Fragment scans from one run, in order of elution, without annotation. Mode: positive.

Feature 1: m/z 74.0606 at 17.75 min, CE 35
mz[51.9327]=82  mz[55.5111]=99  mz[59.2933]=100

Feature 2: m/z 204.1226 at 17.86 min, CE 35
mz[57.7397]=84  mz[63.0691]=82  mz[73.6958]=69  mz[76.4863]=62  mz[79.4169]=64  mz[85.0295]=74  mz[86.5372]=69  mz[91.2871]=100  mz[93.2935]=76

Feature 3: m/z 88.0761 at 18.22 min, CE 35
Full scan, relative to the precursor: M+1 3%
mz[54.6392]=22  mz[59.9463]=20  mz[64.9553]=19  mz[70.5697]=21  mz[72.0815]=100  mz[80.1925]=20  mz[81.3042]=21

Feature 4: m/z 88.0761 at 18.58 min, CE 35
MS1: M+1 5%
mz[59.6797]=15  mz[72.0814]=100

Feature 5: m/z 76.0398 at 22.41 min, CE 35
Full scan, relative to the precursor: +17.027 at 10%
mz[54.0167]=84  mz[54.4070]=96  mz[68.2420]=100  mz[69.5957]=85

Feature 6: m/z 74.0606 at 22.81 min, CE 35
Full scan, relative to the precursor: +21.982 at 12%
mz[58.6936]=89  mz[60.1653]=100

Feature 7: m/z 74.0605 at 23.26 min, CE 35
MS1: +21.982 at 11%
mz[61.3294]=100  mz[64.4409]=100

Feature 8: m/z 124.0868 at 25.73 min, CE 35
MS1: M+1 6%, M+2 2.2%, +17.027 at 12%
mz[83.0607]=3  mz[124.0869]=100

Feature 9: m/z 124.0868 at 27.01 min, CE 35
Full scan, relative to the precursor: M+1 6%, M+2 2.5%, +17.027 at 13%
mz[83.0609]=3  mz[124.0869]=100

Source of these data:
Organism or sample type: Mus musculus
Acquired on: Thermo Q Exactive Orbitrap
Preparation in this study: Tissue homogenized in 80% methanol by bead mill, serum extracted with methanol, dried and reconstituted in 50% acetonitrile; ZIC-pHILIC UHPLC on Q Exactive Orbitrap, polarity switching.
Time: embryonic day 15
Genotype: wild type dam
Material: maternal serum
Health: normal pregnancy (euglycemic)
Treatment: 13C-glucose infusion of dam for 3 hours
Project: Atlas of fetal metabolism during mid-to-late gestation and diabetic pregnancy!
